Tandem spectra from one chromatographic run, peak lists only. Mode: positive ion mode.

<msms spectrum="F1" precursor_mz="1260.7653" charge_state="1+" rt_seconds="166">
<mz_array>1000.3434 1040.3694 1148.6685 1149.6877 1205.9319 1209.3326 1237.9224 1260.7700</mz_array>
<intensity_array>6 5 21 7 6 5 5 999</intensity_array>
</msms>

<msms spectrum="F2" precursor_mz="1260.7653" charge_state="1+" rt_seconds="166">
<mz_array>304.1631 483.4992 923.5994 1035.5659 1148.6790 1149.6777 1151.1300 1260.7709</mz_array>
<intensity_array>7 6 7 7 53 14 6 999</intensity_array>
</msms>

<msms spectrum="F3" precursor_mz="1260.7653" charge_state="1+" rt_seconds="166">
<mz_array>452.2655 473.2175 580.7349 589.3449 736.4437 1020.5593 1035.5867 1036.6246 1130.6437 1130.6813 1148.6794 1149.6821 1150.6851 1151.6754 1260.7693</mz_array>
<intensity_array>11 8 11 11 22 12 17 12 10 13 387 208 55 11 999</intensity_array>
</msms>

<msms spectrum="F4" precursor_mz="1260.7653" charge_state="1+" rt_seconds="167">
<mz_array>1148.6570 1149.6755 1243.7991 1260.7626</mz_array>
<intensity_array>94 43 27 999</intensity_array>
</msms>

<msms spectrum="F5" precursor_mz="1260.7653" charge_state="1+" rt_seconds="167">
<mz_array>679.3575 1084.1420 1090.6390 1119.2328 1146.6760 1149.6637 1159.6962 1217.4744 1260.7678</mz_array>
<intensity_array>48 129 102 24 45 49 23 52 999</intensity_array>
</msms>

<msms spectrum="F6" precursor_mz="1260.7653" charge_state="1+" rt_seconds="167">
<mz_array>554.3021 730.4293 820.1016 918.9331 1035.5789 1130.6796 1135.7782 1148.6663 1148.6921 1149.0894 1149.6593 1149.7114 1150.7032 1162.7137 1254.3423 1260.7566</mz_array>
<intensity_array>35 65 37 24 170 84 47 229 186 23 292 188 68 36 70 999</intensity_array>
</msms>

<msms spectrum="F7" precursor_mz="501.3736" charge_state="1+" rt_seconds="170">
<mz_array>174.1307 222.1427 223.1539 289.3203 315.2638 354.4062 357.0908 369.2581 375.1942 429.2758 431.3632 484.3379 501.3763</mz_array>
<intensity_array>5 89 22 12 22 28 67 12 12 17 26 15 999</intensity_array>
</msms>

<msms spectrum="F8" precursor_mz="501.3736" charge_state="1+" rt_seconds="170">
<mz_array>52.9984 55.0507 59.0473 83.0825 105.0333 107.0480 111.0419 122.0386 140.0421 149.0412 154.0468 164.0136 174.1273 186.0854 222.1417 268.0273 295.2791 369.2349 385.2875 414.2856 457.2640 501.3741</mz_array>
<intensity_array>218 189 120 259 263 258 110 194 149 83 90 83 149 188 86 75 144 49 79 86 217 999</intensity_array>
</msms>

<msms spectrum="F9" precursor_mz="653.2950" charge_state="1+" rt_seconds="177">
<mz_array>109.1010 226.9561 231.1375 263.1184 301.2211 313.1251 419.2282 465.3142 467.0988 481.2256 487.2569 489.2435 517.3606 562.2758 589.3981 589.8313 617.3625 618.2421 635.2776 636.3107 639.4867 653.2974</mz_array>
<intensity_array>32 77 31 56 34 41 31 46 12 26 40 68 19 14 29 29 12 21 28 16 22 999</intensity_array>
</msms>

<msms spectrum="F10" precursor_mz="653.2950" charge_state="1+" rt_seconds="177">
<mz_array>80.9440 85.0980 90.9772 107.9664 177.1078 191.1009 219.1775 323.1219 343.2152 359.2593 377.3365 401.2877 427.2794 441.1607 481.2240 487.2644 531.3872 561.2861 598.3663 638.2969 651.5555 653.2960</mz_array>
<intensity_array>149 343 164 233 211 125 420 176 175 216 135 246 134 137 137 174 166 399 151 146 132 999</intensity_array>
</msms>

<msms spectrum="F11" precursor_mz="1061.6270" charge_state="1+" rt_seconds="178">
<mz_array>771.4625 1056.8385 1057.4232 1058.3860 1061.6281</mz_array>
<intensity_array>14 5 10 7 999</intensity_array>
</msms>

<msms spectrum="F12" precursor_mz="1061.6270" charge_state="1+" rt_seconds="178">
<mz_array>157.1223 388.9135 454.0067 650.4267 793.3410 801.4923 868.5338 914.5979 1046.2985 1061.6265</mz_array>
<intensity_array>21 9 30 7 20 16 24 10 11 999</intensity_array>
</msms>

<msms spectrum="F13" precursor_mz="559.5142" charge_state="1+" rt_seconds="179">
<mz_array>556.4283 559.5167</mz_array>
<intensity_array>6 999</intensity_array>
</msms>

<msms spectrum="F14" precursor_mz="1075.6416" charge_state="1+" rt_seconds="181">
<mz_array>391.9673 535.2437 1069.8707 1070.0092 1071.1631 1075.6454</mz_array>
<intensity_array>5 5 6 9 7 999</intensity_array>
</msms>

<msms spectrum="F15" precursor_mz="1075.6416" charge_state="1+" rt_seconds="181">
<mz_array>129.1104 357.1073 536.3610 769.4857 772.4977 788.0217 928.5736 977.5842 1010.5070 1068.5618 1073.4973 1075.6458</mz_array>
<intensity_array>7 18 14 9 5 12 34 13 10 10 9 999</intensity_array>
</msms>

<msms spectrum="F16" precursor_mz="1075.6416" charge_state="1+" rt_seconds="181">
<mz_array>94.0636 203.1186 358.1469 506.0719 515.3480 543.2224 574.2728 596.3781 604.2654 606.2809 618.2774 699.3069 793.3466 796.3621 797.4743 811.4895 928.5928 929.5720 930.5616 1031.6207 1058.6383 1075.6440</mz_array>
<intensity_array>13 12 35 25 16 18 15 10 12 15 14 25 14 10 15 12 19 38 16 11 19 999</intensity_array>
</msms>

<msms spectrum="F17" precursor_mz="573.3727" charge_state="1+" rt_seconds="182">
<mz_array>233.1177 249.1532 259.1090 573.3732</mz_array>
<intensity_array>116 60 49 999</intensity_array>
</msms>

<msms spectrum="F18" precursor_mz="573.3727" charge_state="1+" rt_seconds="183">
<mz_array>375.2077 379.9335 401.2779 413.9151 507.3308 515.3981 573.3730</mz_array>
<intensity_array>127 52 65 82 65 94 999</intensity_array>
</msms>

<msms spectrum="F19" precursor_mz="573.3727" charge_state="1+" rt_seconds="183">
<mz_array>80.9483 137.0962 158.9607 200.1231 245.1133 376.2000 457.2858 483.4250 517.3134 519.4310 520.3370 528.3612</mz_array>
<intensity_array>725 863 345 521 999 754 124 268 234 632 259 262</intensity_array>
</msms>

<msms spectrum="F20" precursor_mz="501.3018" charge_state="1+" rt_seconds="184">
<mz_array>137.1281 388.8592 462.3050 498.3947 501.3004</mz_array>
<intensity_array>21 9 39 7 999</intensity_array>
</msms>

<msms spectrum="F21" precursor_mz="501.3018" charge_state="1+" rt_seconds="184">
<mz_array>152.0750 247.2032 277.0822 501.3024</mz_array>
<intensity_array>15 46 24 999</intensity_array>
</msms>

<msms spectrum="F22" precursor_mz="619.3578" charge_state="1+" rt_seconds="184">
<mz_array>215.1737 283.1115 323.9618 325.1770 325.2658 488.3566 605.3782 609.3331 619.3549</mz_array>
<intensity_array>64 109 47 318 13 58 68 22 999</intensity_array>
</msms>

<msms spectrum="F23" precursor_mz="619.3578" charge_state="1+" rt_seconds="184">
<mz_array>71.0871 161.0955 272.1935 447.2827 499.3055 615.8372 617.4534 619.3599</mz_array>
<intensity_array>146 177 694 201 39 33 59 999</intensity_array>
</msms>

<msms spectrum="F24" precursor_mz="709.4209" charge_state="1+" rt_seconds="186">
<mz_array>117.0891 153.0504 266.9615 706.4623 709.4251</mz_array>
<intensity_array>26 9 12 6 999</intensity_array>
</msms>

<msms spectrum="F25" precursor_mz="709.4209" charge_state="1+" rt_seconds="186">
<mz_array>110.0970 263.0958 373.8226 552.3101 572.3983 707.0875 709.4246</mz_array>
<intensity_array>6 17 9 7 6 5 999</intensity_array>
</msms>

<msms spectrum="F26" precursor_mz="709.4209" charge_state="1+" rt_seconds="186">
<mz_array>147.1237 210.0867 249.0729 311.2933 323.1481 324.1502 409.2759 410.2678 447.2624 453.1778 465.3089 570.9775 573.4329 613.8324 705.9570 709.4234</mz_array>
<intensity_array>11 14 32 8 12 9 14 13 18 21 5 8 8 13 13 999</intensity_array>
</msms>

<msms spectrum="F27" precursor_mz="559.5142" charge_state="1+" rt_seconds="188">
<mz_array>184.1017 211.1313 236.1738 478.3318 517.2979 556.6815 556.9590 559.5168</mz_array>
<intensity_array>25 12 9 19 7 7 10 999</intensity_array>
</msms>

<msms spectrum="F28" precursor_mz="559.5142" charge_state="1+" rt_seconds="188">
<mz_array>199.1383 333.1827 443.3380 559.5154</mz_array>
<intensity_array>27 26 15 999</intensity_array>
</msms>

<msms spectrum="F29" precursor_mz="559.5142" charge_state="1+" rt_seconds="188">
<mz_array>248.1233 258.0907 308.9909 321.0992 458.2701 515.3195 559.5145</mz_array>
<intensity_array>68 40 48 32 59 39 999</intensity_array>
</msms>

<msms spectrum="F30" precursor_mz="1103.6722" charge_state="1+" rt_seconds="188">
<mz_array>408.0739 954.0123 1065.1863 1098.4275 1103.6718</mz_array>
<intensity_array>27 33 6 20 999</intensity_array>
</msms>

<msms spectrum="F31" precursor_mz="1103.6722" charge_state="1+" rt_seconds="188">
<mz_array>968.8998 1103.6714</mz_array>
<intensity_array>31 999</intensity_array>
</msms>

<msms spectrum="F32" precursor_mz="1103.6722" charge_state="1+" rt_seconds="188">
<mz_array>87.0432 224.9807 391.2031 434.7598 481.2156 526.8558 534.2885 536.2521 567.3553 599.3224 647.3846 648.4066 677.9467 807.3636 841.4078 849.5418 920.0015 1068.5834 1103.6748</mz_array>
<intensity_array>417 76 296 87 100 136 75 121 67 166 206 86 106 53 114 89 67 96 999</intensity_array>
</msms>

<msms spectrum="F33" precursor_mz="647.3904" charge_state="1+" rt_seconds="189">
<mz_array>643.1902 643.5060 647.3931</mz_array>
<intensity_array>6 16 999</intensity_array>
</msms>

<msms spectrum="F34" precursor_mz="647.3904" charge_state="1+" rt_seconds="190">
<mz_array>85.0268 337.2267 348.2242 411.2661 519.2743 527.3304 647.3947</mz_array>
<intensity_array>177 128 62 58 20 171 999</intensity_array>
</msms>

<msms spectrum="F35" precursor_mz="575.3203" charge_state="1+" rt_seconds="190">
<mz_array>575.1599 575.2480 575.3237 575.4092</mz_array>
<intensity_array>6 8 999 15</intensity_array>
</msms>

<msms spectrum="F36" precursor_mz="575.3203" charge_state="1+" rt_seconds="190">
<mz_array>265.9569 575.3235</mz_array>
<intensity_array>9 999</intensity_array>
</msms>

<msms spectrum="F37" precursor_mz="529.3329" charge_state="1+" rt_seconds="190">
<mz_array>457.5249 529.3350</mz_array>
<intensity_array>7 999</intensity_array>
</msms>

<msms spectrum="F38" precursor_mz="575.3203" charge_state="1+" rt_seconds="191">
<mz_array>175.1298 304.9771 421.3514 560.8324 575.3243</mz_array>
<intensity_array>8 11 11 6 999</intensity_array>
</msms>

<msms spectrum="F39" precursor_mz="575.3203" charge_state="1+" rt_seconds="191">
<mz_array>287.2565 486.8465 575.3217</mz_array>
<intensity_array>5 22 999</intensity_array>
</msms>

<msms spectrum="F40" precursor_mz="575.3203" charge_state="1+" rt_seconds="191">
<mz_array>239.6904 575.3265</mz_array>
<intensity_array>31 999</intensity_array>
</msms>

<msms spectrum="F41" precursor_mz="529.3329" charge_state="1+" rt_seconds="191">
<mz_array>250.1755 250.1917 393.9556 529.3349</mz_array>
<intensity_array>16 7 7 999</intensity_array>
</msms>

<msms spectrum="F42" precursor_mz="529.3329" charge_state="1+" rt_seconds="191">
<mz_array>183.1349 226.9544 251.1819 471.3379 489.3205 529.3334</mz_array>
<intensity_array>13 35 18 5 11 999</intensity_array>
</msms>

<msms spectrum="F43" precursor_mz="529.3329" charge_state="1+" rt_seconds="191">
<mz_array>70.0781 250.1771 424.0692</mz_array>
<intensity_array>576 999 54</intensity_array>
</msms>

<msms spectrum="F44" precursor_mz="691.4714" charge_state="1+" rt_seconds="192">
<mz_array>87.0431 131.0502 345.1594 407.2079 435.2335 436.2368 437.2290 447.3756 454.2400 579.3764 691.4705</mz_array>
<intensity_array>38 51 25 19 787 169 41 48 32 19 999</intensity_array>
</msms>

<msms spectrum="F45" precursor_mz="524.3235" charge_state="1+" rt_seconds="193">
<mz_array>111.0023 520.6870 524.3267</mz_array>
<intensity_array>42 192 999</intensity_array>
</msms>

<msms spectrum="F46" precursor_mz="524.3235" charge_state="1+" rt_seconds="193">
<mz_array>67.0172 111.0060 121.0596 159.1148 524.3210</mz_array>
<intensity_array>77 101 251 78 999</intensity_array>
</msms>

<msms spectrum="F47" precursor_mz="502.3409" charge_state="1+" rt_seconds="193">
<mz_array>113.0925 135.0792 236.0730 281.0461 304.8295 390.2208 393.1562 403.3175 446.2838 447.3082 449.2238 450.2443 489.0603 502.3403</mz_array>
<intensity_array>167 124 139 47 31 366 68 214 233 170 890 59 45 999</intensity_array>
</msms>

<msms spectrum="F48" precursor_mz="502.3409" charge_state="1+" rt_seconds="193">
<mz_array>57.0704 91.0574 111.0424 166.1023 184.0526 278.0936 281.0402 334.1497 335.1600 337.0978 338.1074 354.1143 357.1843 379.2261 390.2261 391.2157 400.9793 415.2509 458.2704</mz_array>
<intensity_array>999 412 189 339 177 125 601 587 246 360 163 206 266 99 134 329 412 81 46</intensity_array>
</msms>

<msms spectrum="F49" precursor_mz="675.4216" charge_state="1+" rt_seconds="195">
<mz_array>675.4252</mz_array>
<intensity_array>999</intensity_array>
</msms>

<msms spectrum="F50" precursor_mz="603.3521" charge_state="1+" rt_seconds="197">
<mz_array>492.2167 603.3561</mz_array>
<intensity_array>6 999</intensity_array>
</msms>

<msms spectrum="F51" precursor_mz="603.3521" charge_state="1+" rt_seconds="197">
<mz_array>603.3541 603.4599 603.5000</mz_array>
<intensity_array>999 11 5</intensity_array>
</msms>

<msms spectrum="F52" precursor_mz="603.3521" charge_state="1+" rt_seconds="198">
<mz_array>603.3550 603.5201 603.6486 603.7892</mz_array>
<intensity_array>999 6 8 9</intensity_array>
</msms>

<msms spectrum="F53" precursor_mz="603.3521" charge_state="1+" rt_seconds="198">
<mz_array>191.0391 478.3374 603.3553</mz_array>
<intensity_array>8 7 999</intensity_array>
</msms>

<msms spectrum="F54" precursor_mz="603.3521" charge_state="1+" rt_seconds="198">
<mz_array>67.0141 189.0387 263.0636 319.0777 320.0904 557.3900 603.3518</mz_array>
<intensity_array>52 52 32 74 34 31 999</intensity_array>
</msms>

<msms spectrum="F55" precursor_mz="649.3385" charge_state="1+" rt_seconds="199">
<mz_array>105.0690 193.0896 355.0642 604.3940 649.3405</mz_array>
<intensity_array>28 112 59 24 999</intensity_array>
</msms>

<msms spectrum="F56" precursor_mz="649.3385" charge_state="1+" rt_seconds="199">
<mz_array>174.1298 197.1547 258.2686 433.3332 491.9488 632.5269 649.3386</mz_array>
<intensity_array>185 268 340 174 145 208 999</intensity_array>
</msms>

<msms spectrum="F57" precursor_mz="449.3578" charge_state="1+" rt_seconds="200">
<mz_array>57.0337 337.2455 449.3611</mz_array>
<intensity_array>42 31 999</intensity_array>
</msms>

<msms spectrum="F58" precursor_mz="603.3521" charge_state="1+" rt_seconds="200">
<mz_array>89.0615 175.1299 312.7662 469.9209 587.4028 599.6416 603.3544</mz_array>
<intensity_array>21 25 58 69 10 15 999</intensity_array>
</msms>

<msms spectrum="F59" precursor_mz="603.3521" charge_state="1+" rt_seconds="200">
<mz_array>57.0677 83.0890 89.0562 197.9672 265.9600 318.1689 349.2315 603.3491</mz_array>
<intensity_array>95 58 73 44 51 32 68 999</intensity_array>
</msms>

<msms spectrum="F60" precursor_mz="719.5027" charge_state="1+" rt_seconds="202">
<mz_array>211.1323 293.3664 435.2337 436.2361 714.0468 719.5072</mz_array>
<intensity_array>10 6 147 31 9 999</intensity_array>
</msms>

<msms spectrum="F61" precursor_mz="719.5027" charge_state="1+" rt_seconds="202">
<mz_array>86.0980 133.0871 435.2342 436.2380 453.2496 719.5053</mz_array>
<intensity_array>22 13 595 139 21 999</intensity_array>
</msms>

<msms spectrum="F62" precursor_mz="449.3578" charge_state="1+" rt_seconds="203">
<mz_array>165.0983 435.3587 449.3563</mz_array>
<intensity_array>61 52 999</intensity_array>
</msms>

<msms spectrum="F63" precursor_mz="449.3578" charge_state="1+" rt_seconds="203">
<mz_array>59.0495 90.0661 185.1340 284.1496 285.2793 323.1968 383.1396 449.3593</mz_array>
<intensity_array>145 73 36 50 19 33 94 999</intensity_array>
</msms>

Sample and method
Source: Antarctic bacteria
Instrument: Agilent QTOF
Treatment: untreated control
Medium: M1
Dataset: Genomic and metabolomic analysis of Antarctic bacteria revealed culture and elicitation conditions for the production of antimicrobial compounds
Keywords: Metabolome, Antarctic, Bacteria
